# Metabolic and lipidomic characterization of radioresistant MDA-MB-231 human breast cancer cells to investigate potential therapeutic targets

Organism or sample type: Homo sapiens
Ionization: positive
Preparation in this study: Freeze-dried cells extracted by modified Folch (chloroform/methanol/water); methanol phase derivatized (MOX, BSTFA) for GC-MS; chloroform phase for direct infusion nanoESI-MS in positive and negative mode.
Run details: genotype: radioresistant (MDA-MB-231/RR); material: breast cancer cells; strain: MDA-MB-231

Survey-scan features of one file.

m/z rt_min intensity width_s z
1070.7 0.54 1.9e4 4 -
983.5 0.54 1.9e4 3 -
773.5 0.54 1.8e4 1 -
1015.7 0.54 1.7e4 3 -
627.4 0.54 2.6e4 3 -
780.5 0.54 1.8e4 5 -
768.4 0.55 3.4e4 2 -
624.9 0.55 2.8e4 4 -
686.5 0.55 2.2e4 7 -
597.1 0.55 2.0e4 4 -
637.5 0.55 1.8e4 1 -
784.3 0.55 3.4e4 1 -
615.1 0.55 3.2e4 7 1
806.2 0.55 2.4e4 9 -
679.8 0.55 2.1e4 6 -
811.6 0.55 1.9e4 3 -
836.2 0.55 1.9e4 8 -
583.2 0.55 1.8e4 1 -
643.5 0.55 1.7e4 2 -
757.7 0.55 3.3e4 1 -
577.8 0.55 3.0e4 6 -
576.0 0.55 2.7e4 4 -
834.4 0.55 2.5e4 1 -
791.2 0.55 2.4e4 5 -
606.3 0.55 2.0e4 10 -
1040.1 0.55 1.7e4 2 -
702.2 0.55 1.6e4 2 -
896.1 0.55 3.5e4 4 1
623.0 0.55 3.1e4 13 -
782.7 0.55 2.9e4 7 1
775.2 0.55 2.8e4 17 -
808.6 0.55 2.7e4 1 -
795.9 0.55 2.5e4 8 -
480.7 0.55 2.4e4 4 -
566.7 0.55 2.1e4 3 -
639.1 0.55 2.0e4 6 -
772.6 0.55 2.0e4 2 -
596.3 0.55 2.0e4 3 -
567.1 0.55 1.9e4 1 -
600.6 0.55 1.8e4 2 -
846.8 0.55 1.8e4 1 1
1036.4 0.56 3.2e4 5 -
768.4 0.56 2.7e4 8 1
826.4 0.56 2.3e4 3 -
777.2 0.56 2.2e4 3 -
1032.4 0.56 1.7e4 1 -
684.0 0.56 2.6e4 4 -
1014.8 0.56 2.4e4 1 -
1041.7 0.56 2.3e4 2 -
590.8 0.56 1.9e4 3 -
622.5 0.56 1.8e4 1 -
707.4 0.56 1.8e4 4 -
810.1 0.56 2.7e4 11 -
825.3 0.56 2.5e4 6 -
484.9 0.56 2.4e4 9 -
752.3 0.56 2.3e4 5 -
642.5 0.56 2.1e4 7 -
825.7 0.56 2.0e4 5 -
640.2 0.56 2.0e4 5 -
793.5 0.56 1.7e4 2 -
630.9 0.56 1.7e4 2 -
611.9 0.56 3.1e4 8 -
703.5 0.56 3.1e4 7 -
832.5 0.56 2.8e4 5 -
815.1 0.56 2.7e4 3 -
783.6 0.56 2.7e4 10 -
522.5 0.56 2.7e4 11 -
1037.7 0.56 2.5e4 4 -
676.5 0.56 2.4e4 14 -
632.9 0.56 2.3e4 4 -
824.5 0.56 2.3e4 8 -
1034.2 0.56 2.2e4 7 -
586.2 0.56 2.2e4 3 -
614.6 0.56 2.0e4 4 -
676.7 0.56 2.0e4 8 -
814.0 0.56 1.9e4 3 -
1037.3 0.56 1.9e4 1 -
827.0 0.56 1.9e4 6 -
926.6 0.56 1.7e4 1 -
606.7 0.56 2.5e4 13 -
704.7 0.56 2.4e4 4 1
617.0 0.56 2.0e4 1 -
643.2 0.56 1.8e4 6 -
734.8 0.57 2.3e4 1 -
894.8 0.57 2.0e4 4 -
1041.5 0.57 1.8e4 2 -
1020.4 0.57 1.7e4 1 -
638.9 0.57 1.7e4 5 -
985.2 0.57 3.1e4 5 -
625.1 0.57 2.8e4 7 -
823.0 0.57 2.5e4 3 -
730.6 0.57 2.1e4 5 -
776.0 0.57 2.0e4 2 -
850.8 0.57 2.0e4 5 -
778.3 0.57 1.8e4 4 -
750.5 0.57 1.8e4 2 -
628.7 0.57 1.8e4 6 -
848.7 0.57 1.7e4 1 -
1085.9 0.57 1.7e4 1 -
1156.1 0.57 1.7e4 1 -
718.4 0.57 2.4e4 13 -
640.9 0.57 2.3e4 4 -
807.5 0.57 1.9e4 8 -
828.1 0.57 1.9e4 3 1
897.7 0.57 1.7e4 3 -
832.1 0.57 2.7e4 7 -
702.7 0.57 2.1e4 2 -
596.8 0.57 1.9e4 7 -
794.1 0.57 1.8e4 5 -
843.2 0.57 1.7e4 2 1
829.6 0.57 1.6e4 0 -
1035.6 0.57 3.3e4 2 -
790.0 0.57 3.2e4 3 1
763.0 0.57 2.7e4 2 1
842.9 0.57 2.7e4 2 -
623.3 0.57 2.7e4 15 -
776.2 0.57 2.5e4 12 -
580.5 0.57 2.4e4 4 -
894.9 0.57 2.0e4 5 -
485.2 0.57 1.9e4 4 -
772.9 0.57 1.9e4 5 -
828.4 0.57 1.8e4 12 -
821.1 0.58 3.3e4 4 -
744.4 0.58 2.4e4 2 -
986.0 0.58 2.2e4 3 -
504.6 0.58 2.1e4 9 -
958.6 0.58 2.0e4 2 -
1036.0 0.58 1.9e4 1 -
734.5 0.58 3.3e4 5 -
641.3 0.58 2.7e4 6 -
757.9 0.58 2.6e4 4 -
706.5 0.58 2.5e4 6 1
831.4 0.58 2.4e4 8 -
797.5 0.58 2.1e4 1 -
792.0 0.58 2.0e4 4 1
944.1 0.58 1.9e4 7 -
780.8 0.58 1.9e4 2 -
827.8 0.58 1.7e4 2 -
630.8 0.58 1.6e4 1 -
562.9 0.58 3.2e4 2 -
1036.6 0.58 3.0e4 5 -
616.8 0.58 2.1e4 8 -
748.4 0.58 2.1e4 2 -
614.1 0.58 1.7e4 3 -
837.5 0.58 1.7e4 5 -
911.2 0.58 1.6e4 1 -
985.4 0.58 2.9e4 10 -
810.6 0.58 2.8e4 6 -
821.2 0.58 2.7e4 6 -
508.8 0.58 2.5e4 2 -
592.0 0.58 2.3e4 4 -
768.7 0.58 2.2e4 1 -
777.7 0.58 1.9e4 3 -
922.5 0.58 1.9e4 3 -
577.2 0.58 2.9e4 2 -
808.8 0.58 2.5e4 9 -
805.4 0.58 2.4e4 1 -
627.3 0.58 2.4e4 2 -
590.3 0.58 2.3e4 5 -
625.8 0.58 2.2e4 5 -
740.2 0.58 1.8e4 1 -
733.2 0.59 2.3e4 1 -
537.2 0.59 2.2e4 8 -
749.3 0.59 2.1e4 4 -
537.4 0.59 2.0e4 2 -
756.5 0.59 1.7e4 3 -
617.0 0.59 1.7e4 6 -
895.9 0.59 3.4e4 2 -
523.0 0.59 2.2e4 16 -
843.5 0.59 2.1e4 2 -
747.5 0.59 2.0e4 13 -
900.7 0.59 2.0e4 1 -
1039.3 0.59 1.9e4 1 -
597.0 0.59 1.7e4 1 -
687.8 0.59 1.7e4 3 -
1072.5 0.59 1.7e4 5 -
815.8 0.59 3.1e4 7 -
624.9 0.59 3.0e4 9 -
766.1 0.59 2.8e4 2 -
806.2 0.59 2.6e4 8 -
769.4 0.59 2.3e4 7 1
1035.0 0.59 2.2e4 6 -
774.8 0.59 2.2e4 1 -
829.3 0.59 1.8e4 3 -
1038.6 0.59 1.6e4 3 -
784.5 0.59 3.3e4 7 -
576.4 0.59 3.2e4 17 -
815.0 0.59 3.2e4 4 -
606.8 0.59 2.7e4 18 -
1008.5 0.59 2.3e4 4 -
797.9 0.59 2.3e4 8 -
984.9 0.59 2.1e4 1 -
983.3 0.59 1.9e4 2 1
1019.3 0.59 1.8e4 1 -
642.8 0.59 1.8e4 5 -
626.9 0.59 3.3e4 9 -
792.2 0.59 2.3e4 5 -
684.1 0.59 2.2e4 7 -
1028.0 0.59 1.9e4 1 -
523.4 0.59 1.9e4 2 -
754.6 0.59 1.8e4 2 -
794.7 0.59 1.7e4 2 -
850.4 0.60 1.9e4 6 -
827.5 0.60 1.8e4 1 -
1037.8 0.60 1.7e4 3 1
842.6 0.60 1.7e4 1 -
759.2 0.60 3.6e4 7 -
1035.9 0.60 2.5e4 5 -
1015.5 0.60 2.4e4 2 -
830.8 0.60 1.8e4 6 -
1169.4 0.60 1.7e4 2 -
783.2 0.60 1.7e4 1 -
505.6 0.60 1.6e4 3 -
782.6 0.60 3.0e4 5 -
575.7 0.60 2.4e4 2 -
831.1 0.60 2.4e4 6 -
766.3 0.60 2.3e4 8 -
565.3 0.60 2.2e4 5 -
480.6 0.60 2.2e4 4 -
735.0 0.60 1.7e4 1 -
611.8 0.60 3.2e4 1 -
774.6 0.60 3.1e4 9 -
821.8 0.60 2.2e4 4 -
1043.3 0.60 2.1e4 5 1
748.4 0.60 2.0e4 1 -
1039.4 0.60 1.9e4 1 -
744.7 0.60 1.7e4 1 -
585.2 0.60 3.3e4 10 1
607.9 0.60 2.7e4 7 -
798.5 0.60 2.3e4 5 -
773.4 0.60 2.2e4 6 -
1039.7 0.60 2.2e4 3 -
1168.0 0.60 2.1e4 2 -
844.1 0.60 2.0e4 2 -
795.0 0.60 1.7e4 2 -
681.1 0.60 1.6e4 1 -
508.6 0.61 2.6e4 2 -
821.4 0.61 2.4e4 3 -
628.0 0.61 2.4e4 6 -
836.3 0.61 2.2e4 4 1
1041.9 0.61 2.1e4 1 -
580.6 0.61 2.0e4 9 -
581.0 0.61 1.9e4 3 -
628.9 0.61 1.8e4 6 -
767.4 0.61 1.8e4 3 -
1168.4 0.61 2.3e4 9 -
718.8 0.61 1.8e4 3 -
921.8 0.61 1.7e4 1 -
822.7 0.61 2.5e4 2 -
735.5 0.61 2.2e4 11 -
812.9 0.61 2.0e4 7 -
768.1 0.61 2.0e4 1 -
750.5 0.61 1.8e4 1 -
564.3 0.61 3.4e4 7 -
1034.8 0.61 2.2e4 9 -
810.0 0.61 2.1e4 3 -
629.3 0.61 2.0e4 4 -
642.1 0.61 2.0e4 2 -
508.9 0.61 1.9e4 1 -
1130.9 0.61 1.8e4 1 -
733.5 0.61 3.2e4 3 -
821.0 0.61 3.2e4 5 -
808.5 0.61 2.8e4 4 -
1034.4 0.61 2.1e4 5 -
1039.1 0.61 2.1e4 1 -
704.1 0.61 1.9e4 1 -
748.9 0.61 1.8e4 6 -
813.1 0.61 1.8e4 1 -
579.8 0.62 2.7e4 11 -
613.1 0.62 2.7e4 6 -
687.1 0.62 2.6e4 4 -
614.9 0.62 2.5e4 5 -
834.8 0.62 2.1e4 1 -
1014.9 0.62 2.0e4 4 -
764.2 0.62 1.8e4 4 -
759.9 0.62 3.4e4 1 -
1014.7 0.62 2.8e4 2 -
832.4 0.62 2.7e4 1 -
833.4 0.62 2.3e4 7 -
640.5 0.62 2.3e4 5 -
565.0 0.62 2.1e4 5 -
837.4 0.62 1.9e4 1 -
680.0 0.62 1.9e4 5 -
616.1 0.62 1.8e4 5 -
703.2 0.62 1.7e4 2 -
730.4 0.62 1.7e4 1 -
598.3 0.62 1.7e4 0 -
762.0 0.62 3.4e4 1 -
985.3 0.62 3.0e4 6 -
824.1 0.62 2.2e4 11 -
744.4 0.62 2.1e4 6 -
752.4 0.62 2.0e4 6 -
599.0 0.62 1.9e4 5 -
1040.3 0.62 1.8e4 7 -
533.3 0.62 1.7e4 2 -
1070.4 0.62 1.7e4 5 -
607.0 0.62 2.4e4 12 -
792.4 0.62 2.1e4 2 -
791.4 0.62 2.1e4 2 -
808.3 0.62 2.0e4 2 -
624.5 0.62 2.0e4 3 -
607.6 0.62 2.0e4 3 -
481.5 0.62 1.8e4 2 -
631.2 0.62 1.7e4 1 -
797.5 0.63 2.2e4 3 -
1073.0 0.63 1.9e4 3 -
596.6 0.63 1.8e4 4 -
1062.7 0.63 1.8e4 2 -
600.8 0.63 1.8e4 7 -
702.8 0.63 1.7e4 2 -
895.6 0.63 3.2e4 18 1
612.0 0.63 2.9e4 4 -
1071.2 0.63 2.5e4 2 -
794.6 0.63 2.4e4 11 -
615.1 0.63 2.4e4 10 -
1169.4 0.63 2.3e4 5 -
825.0 0.63 2.2e4 8 -
1042.4 0.63 2.1e4 3 -
809.5 0.63 1.8e4 4 -
566.8 0.63 1.7e4 4 -
1041.4 0.63 1.7e4 6 -
821.8 0.63 1.6e4 3 -
592.6 0.63 3.3e4 4 -
626.2 0.63 2.7e4 8 -
586.3 0.63 2.4e4 5 -
783.0 0.63 2.2e4 2 -
823.6 0.63 2.0e4 5 -
1043.8 0.63 2.0e4 4 -
752.3 0.63 1.9e4 4 -
676.4 0.63 1.9e4 5 -
735.2 0.63 1.8e4 1 -
614.3 0.63 1.8e4 4 -
649.0 0.63 1.8e4 2 -
576.7 0.63 3.0e4 5 -
812.5 0.63 2.7e4 2 1
703.6 0.63 2.4e4 2 -
684.1 0.63 2.3e4 5 -
614.1 0.63 1.9e4 4 -
621.0 0.63 1.8e4 2 -
813.8 0.63 1.8e4 3 -
671.5 0.63 1.7e4 1 1
762.5 0.63 3.5e4 6 1
508.6 0.63 3.1e4 3 -
821.3 0.63 2.3e4 1 -
778.3 0.63 2.0e4 6 -
631.0 0.64 3.0e4 4 -
596.0 0.64 2.6e4 4 -
986.2 0.64 2.5e4 5 1
796.5 0.64 2.5e4 14 1
772.6 0.64 2.4e4 6 -
985.7 0.64 2.4e4 1 -
822.1 0.64 2.3e4 9 -
810.9 0.64 2.1e4 3 -
770.7 0.64 1.8e4 1 -
566.5 0.64 1.8e4 2 -
783.8 0.64 1.7e4 1 -
1099.8 0.64 1.7e4 0 -
829.5 0.64 1.7e4 1 -
827.8 0.64 1.6e4 1 -
784.1 0.64 2.7e4 4 -
591.0 0.64 2.4e4 6 -
1040.0 0.64 2.2e4 3 1
1072.4 0.64 2.2e4 5 -
563.9 0.64 2.1e4 2 -
897.0 0.64 1.7e4 2 -
772.7 0.64 3.2e4 1 -
746.5 0.64 3.0e4 12 1
1039.2 0.64 2.1e4 4 -
777.1 0.64 2.1e4 9 -
685.0 0.64 1.9e4 4 -
598.6 0.64 1.9e4 1 -
780.5 0.64 1.8e4 1 -
776.6 0.64 1.8e4 3 -
839.6 0.64 1.6e4 2 -
734.6 0.64 3.4e4 4 -
608.3 0.64 3.3e4 1 -
810.5 0.64 2.6e4 3 -
817.6 0.64 2.4e4 2 -
832.4 0.64 2.4e4 2 -
777.7 0.64 2.0e4 1 -
591.6 0.64 2.8e4 1 -
774.9 0.64 2.8e4 10 -
532.3 0.64 2.8e4 3 -
680.2 0.64 2.5e4 5 -
1059.3 0.64 2.0e4 1 -
550.5 0.64 1.9e4 11 -
750.1 0.64 1.8e4 4 -
1033.1 0.64 1.7e4 1 -
833.8 0.64 1.7e4 1 -
1036.8 0.65 2.9e4 4 -
564.3 0.65 2.8e4 14 -
790.4 0.65 2.7e4 12 -
590.8 0.65 2.7e4 10 -
1043.3 0.65 1.6e4 4 -
685.2 0.65 2.3e4 4 -
583.1 0.65 2.0e4 2 -
1069.6 0.65 1.8e4 1 -
679.6 0.65 1.7e4 2 -
608.6 0.65 3.3e4 3 -
626.8 0.65 2.8e4 1 -
